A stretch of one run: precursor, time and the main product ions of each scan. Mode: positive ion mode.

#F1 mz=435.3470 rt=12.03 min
{125.0597, 329}
{133.1004, 252}
{153.0567, 428}
{239.1243, 295}
{253.1454, 249}
{281.1778, 315}
{309.2077, 259}
{323.2283, 342}
{417.3308, 289}
{435.3514, 999}

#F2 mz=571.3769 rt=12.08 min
{216.1404, 49}
{311.1198, 34}
{379.1891, 46}
{433.2349, 164}
{434.2336, 81}
{568.3833, 34}
{568.4169, 53}
{569.4267, 46}
{569.5765, 31}
{571.3749, 999}

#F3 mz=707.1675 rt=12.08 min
{175.1354, 43}
{357.0599, 45}
{373.2930, 41}
{467.3096, 43}
{498.2876, 41}
{562.0090, 31}
{703.5387, 47}
{704.5374, 63}
{705.4944, 91}
{707.1707, 999}

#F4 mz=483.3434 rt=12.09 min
{217.0487, 93}
{280.3082, 70}
{297.0025, 79}
{407.7191, 70}
{413.2683, 74}
{437.3279, 95}
{441.2806, 65}
{469.2721, 93}
{481.3697, 156}
{483.3431, 999}

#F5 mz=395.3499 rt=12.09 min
{123.1202, 74}
{173.0142, 118}
{193.1020, 108}
{217.0535, 87}
{225.1108, 114}
{241.1990, 77}
{243.0994, 74}
{393.2129, 105}
{393.3561, 93}
{395.3494, 999}

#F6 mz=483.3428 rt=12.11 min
{124.9805, 97}
{137.0976, 61}
{217.0492, 78}
{254.0568, 63}
{326.2775, 61}
{388.0427, 61}
{468.3170, 208}
{481.2733, 90}
{481.4386, 72}
{483.3441, 999}

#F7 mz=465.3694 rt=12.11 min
{81.0687, 77}
{137.0608, 72}
{184.9548, 99}
{404.2287, 61}
{405.0859, 65}
{427.3641, 95}
{447.2339, 65}
{456.8314, 92}
{463.3579, 297}
{465.3672, 999}

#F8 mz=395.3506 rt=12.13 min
{89.0566, 80}
{107.0868, 97}
{109.1001, 90}
{212.1075, 70}
{217.1946, 63}
{241.1999, 94}
{350.1655, 57}
{393.1553, 50}
{393.2831, 207}
{395.3528, 999}

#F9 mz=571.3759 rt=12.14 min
{365.1722, 79}
{369.1754, 48}
{379.1838, 62}
{433.2367, 281}
{434.2442, 65}
{435.2405, 52}
{503.3110, 52}
{569.4139, 55}
{569.5694, 43}
{571.3765, 999}

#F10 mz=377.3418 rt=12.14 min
{111.0447, 173}
{179.0358, 78}
{179.1432, 158}
{236.9942, 75}
{358.2796, 109}
{364.1257, 63}
{366.1012, 75}
{368.2937, 69}
{375.2224, 75}
{377.3389, 999}

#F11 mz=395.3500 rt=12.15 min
{83.0877, 126}
{179.1514, 162}
{195.0060, 171}
{216.1930, 175}
{228.1174, 112}
{356.1767, 117}
{379.3239, 175}
{392.8488, 171}
{393.3103, 117}
{395.3473, 999}

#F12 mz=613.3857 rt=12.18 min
{217.0403, 30}
{237.2175, 44}
{312.2524, 29}
{423.3543, 26}
{544.3540, 31}
{571.3781, 89}
{610.0735, 29}
{610.5402, 39}
{611.5383, 110}
{613.3870, 999}

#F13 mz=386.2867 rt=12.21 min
{80.9470, 41}
{106.0644, 999}
{107.0659, 216}
{127.1461, 41}
{175.0020, 49}
{314.1856, 53}
{319.1095, 45}
{386.2833, 101}

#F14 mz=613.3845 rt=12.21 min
{133.0947, 51}
{368.9938, 61}
{433.2343, 76}
{571.4009, 76}
{572.3849, 68}
{611.3671, 74}
{611.3990, 102}
{611.4722, 83}
{611.5386, 236}
{613.3834, 999}

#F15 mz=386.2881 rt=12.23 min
{106.0640, 999}
{107.0535, 48}
{140.9765, 46}
{143.9645, 58}
{150.0822, 56}
{280.1684, 44}
{322.2181, 48}
{353.2993, 42}
{383.2706, 50}
{386.2933, 111}

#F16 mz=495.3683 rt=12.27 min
{123.0466, 144}
{125.0610, 579}
{153.0536, 290}
{188.1113, 152}
{201.1159, 741}
{205.1740, 136}
{216.1404, 999}
{217.1431, 235}
{480.3643, 125}
{495.3643, 545}

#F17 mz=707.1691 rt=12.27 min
{213.0337, 66}
{223.1528, 71}
{355.0777, 117}
{703.4886, 71}
{703.5569, 110}
{704.5387, 76}
{704.8408, 103}
{705.4491, 188}
{705.5295, 151}
{707.1639, 999}

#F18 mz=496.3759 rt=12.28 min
{173.0837, 104}
{186.0935, 72}
{188.1057, 52}
{201.1162, 340}
{202.1196, 74}
{216.1382, 999}
{494.3630, 76}
{494.5275, 55}
{494.5694, 194}
{496.3727, 207}

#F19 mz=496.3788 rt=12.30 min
{169.0519, 63}
{172.0768, 51}
{173.0845, 121}
{186.0932, 100}
{201.1160, 367}
{202.1151, 48}
{216.1379, 999}
{217.1443, 161}
{494.5650, 49}
{496.3739, 142}

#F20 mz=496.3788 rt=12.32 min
{81.0677, 48}
{172.0822, 89}
{173.0820, 47}
{201.1155, 593}
{216.1385, 999}
{217.1416, 244}
{234.1513, 82}
{453.3297, 69}
{494.3759, 65}
{494.5681, 94}

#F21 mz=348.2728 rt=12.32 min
{95.0520, 53}
{106.0667, 999}
{106.8555, 93}
{153.0206, 51}
{185.1340, 51}
{288.1013, 47}
{301.0933, 53}
{304.9754, 59}
{326.2068, 53}
{346.2373, 57}

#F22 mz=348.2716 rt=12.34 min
{95.0842, 143}
{106.0639, 999}
{107.0671, 241}
{113.0583, 172}
{217.1484, 108}
{246.0889, 192}
{268.8902, 108}
{297.1147, 118}
{324.8832, 231}
{346.7223, 103}

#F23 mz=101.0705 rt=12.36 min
{97.5102, 70}
{101.0714, 999}

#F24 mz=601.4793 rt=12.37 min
{136.0605, 27}
{162.8297, 34}
{279.2274, 32}
{319.2274, 64}
{360.1033, 31}
{598.4107, 29}
{598.4467, 32}
{599.4656, 658}
{601.4787, 999}

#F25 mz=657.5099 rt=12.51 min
{87.0582, 43}
{117.0941, 45}
{229.2000, 43}
{259.9127, 49}
{304.2390, 53}
{305.8666, 45}
{377.2619, 44}
{483.3766, 43}
{655.4810, 149}
{657.5064, 999}

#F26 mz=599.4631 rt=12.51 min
{179.1396, 80}
{317.2072, 153}
{319.2243, 234}
{320.2216, 92}
{487.2887, 114}
{579.4882, 86}
{596.4319, 94}
{596.4642, 110}
{597.4464, 640}
{599.4651, 999}

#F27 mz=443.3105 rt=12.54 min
{123.0859, 118}
{165.0934, 98}
{179.1093, 98}
{218.1650, 113}
{271.2519, 95}
{427.3536, 90}
{441.2901, 297}
{441.3264, 393}
{441.3790, 205}
{443.3121, 999}

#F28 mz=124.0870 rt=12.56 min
{79.9064, 24}
{124.0867, 999}

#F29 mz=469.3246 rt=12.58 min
{104.9928, 144}
{217.1142, 62}
{234.1390, 66}
{276.2709, 64}
{299.2461, 66}
{466.3178, 66}
{466.5326, 269}
{467.3528, 84}
{467.5438, 66}
{469.3283, 999}

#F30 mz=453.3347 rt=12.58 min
{90.9771, 80}
{135.1199, 109}
{187.0075, 71}
{187.0382, 209}
{194.9718, 106}
{207.0983, 64}
{221.2271, 96}
{284.8149, 71}
{297.2357, 122}
{453.3299, 999}

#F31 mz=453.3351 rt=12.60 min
{99.0820, 86}
{119.0846, 99}
{120.9650, 99}
{154.9920, 96}
{167.1774, 96}
{187.0358, 243}
{188.0407, 89}
{195.1642, 77}
{290.1440, 118}
{453.3303, 999}

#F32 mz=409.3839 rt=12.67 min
{121.0988, 132}
{125.1286, 120}
{129.0681, 136}
{137.1340, 208}
{189.1634, 160}
{217.2028, 132}
{271.2308, 168}
{311.2666, 112}
{407.2170, 128}
{409.3797, 999}

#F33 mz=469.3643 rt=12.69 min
{173.0832, 49}
{175.0985, 85}
{201.1190, 109}
{212.1137, 58}
{216.1399, 516}
{256.9569, 53}
{466.5304, 179}
{467.3799, 70}
{467.5412, 111}
{469.3627, 999}

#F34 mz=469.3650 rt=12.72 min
{172.0814, 49}
{187.0963, 51}
{201.1142, 272}
{202.1192, 57}
{216.1376, 587}
{217.1459, 97}
{466.5384, 135}
{467.3351, 56}
{467.5488, 83}
{469.3643, 999}

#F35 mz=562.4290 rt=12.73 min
{280.1299, 57}
{294.1132, 105}
{295.1210, 79}
{308.1273, 141}
{309.1388, 79}
{378.2095, 75}
{476.3180, 67}
{518.3611, 54}
{559.3752, 102}
{562.4251, 999}

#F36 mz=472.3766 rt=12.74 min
{145.0945, 81}
{188.1100, 89}
{201.1132, 446}
{216.1378, 999}
{217.1387, 153}
{469.3624, 245}
{470.3291, 68}
{470.3718, 244}
{470.4357, 81}
{472.3768, 83}

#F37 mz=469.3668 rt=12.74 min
{104.9927, 78}
{172.0807, 86}
{186.0947, 84}
{201.1174, 270}
{216.1388, 999}
{217.1367, 153}
{432.9788, 92}
{466.5365, 237}
{467.5362, 184}
{469.3674, 664}

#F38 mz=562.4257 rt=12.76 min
{295.1167, 74}
{308.1278, 135}
{309.1333, 53}
{364.1929, 77}
{420.2575, 65}
{421.2531, 54}
{559.3825, 64}
{559.4678, 64}
{559.5107, 78}
{562.4244, 999}

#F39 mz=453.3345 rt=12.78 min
{127.0130, 37}
{187.0366, 600}
{188.0403, 39}
{193.0037, 37}
{194.1190, 36}
{205.0460, 42}
{241.1193, 49}
{417.2914, 39}
{451.3593, 45}
{453.3324, 999}

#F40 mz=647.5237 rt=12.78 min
{235.1284, 47}
{254.9560, 97}
{342.2186, 55}
{363.1909, 62}
{365.2554, 73}
{630.4938, 59}
{644.4724, 191}
{645.4596, 136}
{645.5071, 516}
{647.5254, 999}

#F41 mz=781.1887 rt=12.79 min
{184.0712, 34}
{299.0646, 21}
{300.0568, 26}
{371.1009, 37}
{372.0987, 39}
{373.0991, 30}
{778.5641, 25}
{779.5245, 29}
{779.5617, 21}
{781.1882, 999}

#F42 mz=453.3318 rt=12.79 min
{187.0358, 836}
{188.0373, 103}
{347.2701, 35}
{451.3605, 40}
{453.3351, 999}

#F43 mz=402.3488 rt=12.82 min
{136.0547, 60}
{137.0578, 251}
{138.0587, 82}
{150.0697, 75}
{150.1045, 53}
{163.0811, 109}
{177.0921, 232}
{360.2966, 53}
{383.3633, 82}
{402.3510, 999}

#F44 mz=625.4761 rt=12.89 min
{320.2084, 35}
{334.9611, 37}
{337.2844, 44}
{457.3360, 87}
{622.0272, 39}
{622.5346, 50}
{622.6713, 39}
{622.9550, 33}
{623.4618, 259}
{625.4775, 999}

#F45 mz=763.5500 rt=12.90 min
{101.0730, 62}
{108.0889, 53}
{147.0410, 189}
{184.0693, 56}
{318.1824, 206}
{760.5374, 74}
{760.5885, 69}
{761.5175, 76}
{761.5805, 92}
{763.5490, 999}

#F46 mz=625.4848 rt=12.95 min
{152.1243, 62}
{319.2172, 86}
{558.1145, 72}
{604.4796, 99}
{622.0276, 99}
{622.4423, 164}
{622.6733, 65}
{622.9521, 100}
{623.4665, 235}
{625.4800, 999}

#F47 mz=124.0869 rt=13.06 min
{123.0931, 136}
{123.9581, 18}
{123.9905, 13}
{124.0382, 124}
{124.0673, 31}
{124.0875, 999}

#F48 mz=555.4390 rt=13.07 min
{142.9397, 99}
{219.0618, 35}
{252.2642, 38}
{276.1365, 130}
{284.2937, 87}
{288.2879, 44}
{520.5121, 87}
{538.5181, 108}
{539.5236, 68}
{555.4390, 999}

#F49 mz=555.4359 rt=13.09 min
{142.9381, 114}
{276.1298, 35}
{284.2901, 46}
{452.3582, 40}
{453.3651, 54}
{511.2853, 58}
{538.5200, 96}
{552.4518, 40}
{553.4277, 34}
{555.4390, 999}

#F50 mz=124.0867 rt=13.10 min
{83.0604, 34}
{124.0868, 999}

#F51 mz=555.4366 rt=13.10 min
{142.9372, 69}
{266.2811, 60}
{276.1419, 66}
{284.2863, 51}
{452.3603, 55}
{511.2831, 47}
{536.5002, 48}
{538.5217, 83}
{539.5272, 43}
{555.4391, 999}

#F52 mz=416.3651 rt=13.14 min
{123.0781, 103}
{150.0694, 320}
{151.0760, 672}
{152.0840, 58}
{173.0964, 52}
{191.1063, 277}
{192.1102, 48}
{204.9444, 67}
{284.9524, 69}
{416.3639, 999}

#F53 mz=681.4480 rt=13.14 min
{202.1227, 48}
{395.4470, 47}
{436.2857, 48}
{511.2762, 70}
{677.5056, 143}
{678.5111, 318}
{679.4318, 44}
{679.5029, 144}
{679.5493, 53}
{681.4485, 999}

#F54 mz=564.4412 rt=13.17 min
{202.1248, 121}
{217.1463, 86}
{264.2714, 47}
{438.3495, 146}
{520.3785, 45}
{548.4064, 343}
{549.4024, 110}
{561.4838, 43}
{562.4354, 162}
{564.4437, 999}

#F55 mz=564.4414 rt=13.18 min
{174.0927, 45}
{202.1216, 119}
{438.3489, 97}
{520.3818, 110}
{548.4077, 343}
{549.4189, 180}
{561.4831, 49}
{562.3987, 42}
{562.4479, 134}
{564.4419, 999}

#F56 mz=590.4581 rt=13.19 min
{202.1246, 58}
{217.1439, 38}
{383.1727, 40}
{385.2088, 41}
{574.4249, 259}
{575.4319, 66}
{587.4147, 50}
{587.4924, 78}
{588.4285, 58}
{590.4564, 999}

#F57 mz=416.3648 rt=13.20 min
{149.0945, 57}
{150.0670, 170}
{151.0753, 789}
{152.0824, 75}
{163.0778, 73}
{177.0887, 93}
{191.1078, 160}
{206.1321, 91}
{414.3790, 106}
{416.3617, 999}

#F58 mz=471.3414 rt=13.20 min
{104.9912, 104}
{142.9379, 37}
{154.0472, 37}
{180.0976, 67}
{199.1516, 45}
{299.2558, 32}
{361.7818, 39}
{411.3586, 39}
{469.3757, 76}
{471.3385, 999}

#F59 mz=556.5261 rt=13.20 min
{142.9371, 122}
{266.2833, 365}
{276.1350, 137}
{284.2934, 227}
{468.4195, 232}
{520.5074, 142}
{536.5040, 220}
{538.5217, 382}
{539.5324, 140}
{556.5293, 999}

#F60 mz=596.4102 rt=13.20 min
{174.0891, 93}
{177.0587, 74}
{204.1027, 597}
{322.1438, 107}
{323.1573, 129}
{348.1577, 212}
{362.1741, 75}
{512.3259, 123}
{593.4645, 108}
{596.4108, 999}

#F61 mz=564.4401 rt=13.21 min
{202.1217, 80}
{216.1392, 61}
{264.2677, 152}
{438.3494, 66}
{535.3901, 64}
{548.4123, 313}
{549.4098, 110}
{561.4909, 71}
{562.4307, 157}
{564.4394, 999}

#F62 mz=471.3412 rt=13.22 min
{95.0876, 52}
{104.9951, 156}
{234.1467, 52}
{351.2118, 26}
{411.3094, 28}
{426.2189, 28}
{431.3364, 50}
{468.2280, 32}
{469.3340, 34}
{471.3403, 999}

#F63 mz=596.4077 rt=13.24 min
{147.1167, 93}
{195.0632, 81}
{204.1001, 416}
{348.1570, 85}
{378.1989, 113}
{512.3099, 142}
{593.4739, 80}
{594.4266, 91}
{594.4933, 86}
{596.4075, 999}

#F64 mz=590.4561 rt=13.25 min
{188.1065, 55}
{195.0658, 47}
{202.1242, 108}
{546.3870, 53}
{574.4261, 353}
{575.4243, 137}
{576.4353, 67}
{587.5552, 59}
{588.5207, 64}
{590.4548, 999}

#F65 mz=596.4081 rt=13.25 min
{195.0658, 171}
{204.1025, 489}
{286.2135, 325}
{323.1487, 255}
{330.1940, 185}
{428.3167, 318}
{512.3214, 297}
{593.4795, 203}
{594.4544, 178}
{596.4100, 999}

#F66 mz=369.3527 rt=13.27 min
{83.0839, 177}
{93.0700, 116}
{119.0824, 204}
{135.1142, 189}
{147.1148, 216}
{161.1360, 135}
{165.1639, 123}
{175.1476, 193}
{245.2337, 116}
{369.3492, 999}

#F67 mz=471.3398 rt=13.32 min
{150.9760, 70}
{175.0300, 73}
{185.8885, 129}
{279.0480, 67}
{306.8229, 76}
{329.0750, 79}
{469.2467, 82}
{469.3257, 67}
{469.3655, 225}
{471.3425, 999}

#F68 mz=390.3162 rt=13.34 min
{104.0040, 68}
{106.0659, 999}
{107.0677, 119}
{133.1035, 116}
{167.1472, 62}
{253.1944, 80}
{356.3171, 59}
{369.0666, 71}
{370.3583, 41}

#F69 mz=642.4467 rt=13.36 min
{248.1308, 222}
{341.2036, 167}
{347.2530, 209}
{351.1707, 209}
{370.2475, 176}
{376.1859, 176}
{576.4926, 167}
{624.4332, 999}
{625.4506, 305}
{639.4956, 205}

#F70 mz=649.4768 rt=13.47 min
{164.9254, 38}
{232.9037, 41}
{461.0481, 39}
{468.3628, 78}
{470.3774, 45}
{629.4258, 44}
{646.4325, 52}
{646.5026, 39}
{647.4381, 101}
{649.4791, 999}

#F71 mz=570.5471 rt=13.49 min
{254.2807, 97}
{266.2927, 77}
{281.2735, 93}
{282.2852, 82}
{284.2947, 346}
{285.3003, 100}
{534.5141, 84}
{552.5280, 370}
{553.5449, 195}
{570.5504, 999}

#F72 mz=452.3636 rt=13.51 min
{101.0678, 57}
{187.0342, 57}
{284.8118, 43}
{338.3759, 61}
{341.0164, 57}
{392.2156, 45}
{444.9842, 47}
{449.2745, 43}
{449.3327, 43}
{452.3608, 999}

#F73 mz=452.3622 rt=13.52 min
{85.0631, 41}
{172.1011, 75}
{186.0612, 116}
{187.0408, 60}
{247.1319, 69}
{263.1276, 30}
{319.2808, 69}
{336.1649, 32}
{390.9790, 54}
{452.3596, 999}

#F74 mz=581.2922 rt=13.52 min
{164.9235, 87}
{213.0145, 63}
{301.2149, 136}
{423.2913, 72}
{452.3639, 999}
{453.3617, 321}
{454.3710, 82}
{578.4428, 132}
{579.4778, 78}
{581.3005, 258}

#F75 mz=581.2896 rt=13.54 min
{137.1283, 49}
{171.9898, 47}
{215.1130, 58}
{452.3615, 999}
{453.3635, 414}
{497.3232, 90}
{578.4161, 65}
{578.4915, 47}
{579.4681, 52}
{581.2958, 168}

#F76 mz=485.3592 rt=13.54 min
{119.0119, 61}
{123.0803, 54}
{177.1290, 54}
{400.1597, 64}
{411.3149, 56}
{430.3872, 146}
{467.4193, 56}
{482.4147, 92}
{483.2635, 64}
{485.3541, 999}

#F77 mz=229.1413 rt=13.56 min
{135.9693, 54}
{149.0646, 63}
{162.9910, 49}
{186.9814, 49}
{188.8928, 49}
{229.1430, 999}

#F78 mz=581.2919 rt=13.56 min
{263.1693, 47}
{301.2124, 67}
{452.3039, 113}
{452.3636, 999}
{453.2869, 60}
{453.3636, 306}
{454.3679, 71}
{578.4717, 96}
{579.4590, 109}
{581.2846, 383}

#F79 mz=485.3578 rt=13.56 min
{81.0712, 95}
{95.0525, 82}
{119.0084, 312}
{121.0128, 82}
{137.0615, 85}
{165.0877, 89}
{411.3137, 89}
{430.3895, 95}
{483.2241, 105}
{485.3529, 999}

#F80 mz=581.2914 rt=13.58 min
{133.0913, 94}
{164.9186, 110}
{245.0088, 86}
{302.2200, 165}
{452.3596, 999}
{453.3697, 497}
{454.3649, 175}
{578.4509, 102}
{579.4921, 86}
{581.2952, 337}

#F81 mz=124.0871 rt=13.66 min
{123.0950, 118}
{123.9652, 36}
{124.0872, 999}

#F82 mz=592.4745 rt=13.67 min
{166.1255, 41}
{188.1037, 39}
{202.1228, 126}
{279.1254, 39}
{576.4464, 160}
{577.4412, 123}
{589.4617, 107}
{589.5577, 55}
{590.4761, 692}
{592.4729, 999}

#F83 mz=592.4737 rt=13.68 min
{202.1245, 102}
{238.1199, 41}
{385.1962, 47}
{548.3985, 59}
{576.4390, 233}
{577.4386, 70}
{589.4475, 84}
{589.5544, 48}
{590.4730, 812}
{592.4734, 999}

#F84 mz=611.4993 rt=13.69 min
{263.1650, 105}
{301.8215, 51}
{449.7542, 49}
{608.4231, 119}
{608.6710, 188}
{609.0870, 87}
{609.3677, 50}
{609.4287, 78}
{609.4895, 125}
{611.5004, 999}

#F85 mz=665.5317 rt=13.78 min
{216.1502, 65}
{232.1396, 43}
{287.1280, 50}
{453.1795, 49}
{648.4572, 87}
{662.4952, 43}
{662.7600, 66}
{663.4329, 57}
{663.5448, 150}
{665.5350, 999}

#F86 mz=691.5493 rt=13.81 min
{101.0695, 41}
{362.2748, 29}
{415.2796, 63}
{560.5040, 61}
{621.4185, 27}
{648.4482, 29}
{688.5571, 39}
{688.7050, 28}
{689.4844, 46}
{691.5455, 999}

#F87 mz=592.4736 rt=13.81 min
{202.1196, 118}
{282.1151, 73}
{548.4020, 125}
{576.4431, 470}
{577.4575, 164}
{589.3894, 97}
{589.4451, 103}
{589.4736, 89}
{590.4665, 243}
{592.4742, 999}

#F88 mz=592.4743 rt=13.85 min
{142.9406, 46}
{188.1103, 47}
{202.1239, 66}
{203.1299, 45}
{548.4042, 48}
{576.4397, 501}
{577.4507, 176}
{578.4474, 81}
{590.4777, 72}
{592.4717, 999}

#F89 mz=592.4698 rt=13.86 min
{202.1242, 102}
{216.1371, 32}
{217.1447, 61}
{532.4117, 35}
{548.4078, 88}
{576.4377, 371}
{577.4435, 224}
{578.4567, 36}
{590.4813, 139}
{592.4721, 999}

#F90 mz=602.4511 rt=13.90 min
{276.1414, 65}
{293.1381, 54}
{321.1361, 153}
{322.1392, 110}
{362.1728, 67}
{587.4302, 53}
{599.4363, 54}
{599.5416, 53}
{600.5627, 59}
{602.4564, 999}

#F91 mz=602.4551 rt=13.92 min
{151.0745, 41}
{293.1416, 74}
{321.1387, 143}
{322.1426, 63}
{391.2098, 45}
{474.2976, 69}
{588.4291, 59}
{599.4572, 45}
{600.4633, 51}
{602.4572, 999}

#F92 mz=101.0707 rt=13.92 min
{100.0753, 46}
{101.0711, 999}
{101.1067, 56}

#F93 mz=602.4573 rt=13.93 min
{295.1556, 37}
{306.1485, 38}
{321.1327, 87}
{323.1317, 47}
{376.1942, 48}
{460.2865, 40}
{513.0192, 41}
{516.3464, 45}
{600.4900, 56}
{602.4568, 999}

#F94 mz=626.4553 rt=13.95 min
{202.1244, 205}
{307.1521, 99}
{338.1744, 254}
{366.2022, 103}
{582.4029, 122}
{610.4233, 125}
{622.6657, 132}
{623.1588, 155}
{623.5001, 110}
{626.4512, 999}

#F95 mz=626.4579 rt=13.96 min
{109.1049, 86}
{338.1778, 100}
{339.1839, 105}
{354.2052, 58}
{366.2106, 127}
{367.2183, 64}
{623.4246, 62}
{623.9291, 68}
{624.4487, 62}
{626.4564, 999}

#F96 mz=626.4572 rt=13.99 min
{338.1745, 57}
{349.1703, 94}
{350.1783, 54}
{352.1895, 57}
{364.1867, 66}
{366.2055, 86}
{406.2354, 56}
{534.0847, 48}
{610.4244, 220}
{626.4537, 999}

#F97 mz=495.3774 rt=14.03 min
{101.0679, 88}
{156.0182, 85}
{166.0942, 88}
{215.0278, 85}
{355.0971, 109}
{398.2554, 75}
{487.8129, 116}
{492.3714, 139}
{493.2944, 102}
{495.3792, 999}

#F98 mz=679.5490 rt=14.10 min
{101.0715, 42}
{155.1072, 25}
{322.9276, 25}
{435.9814, 26}
{537.8413, 38}
{604.1919, 32}
{622.9294, 26}
{676.5476, 25}
{677.4535, 26}
{679.5480, 999}

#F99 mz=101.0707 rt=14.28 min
{83.0851, 44}
{101.0711, 999}

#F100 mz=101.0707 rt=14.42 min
{100.0773, 48}
{100.1119, 144}
{100.8516, 53}
{101.0708, 999}

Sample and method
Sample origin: Mus musculus
MS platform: maXis
Time: 4 months
Antibiotics: none
Strain: FVB
Material: feces
Treatment: normal chow diet
Health: no IgA
Extract: ethanol-water (9:1)
Method: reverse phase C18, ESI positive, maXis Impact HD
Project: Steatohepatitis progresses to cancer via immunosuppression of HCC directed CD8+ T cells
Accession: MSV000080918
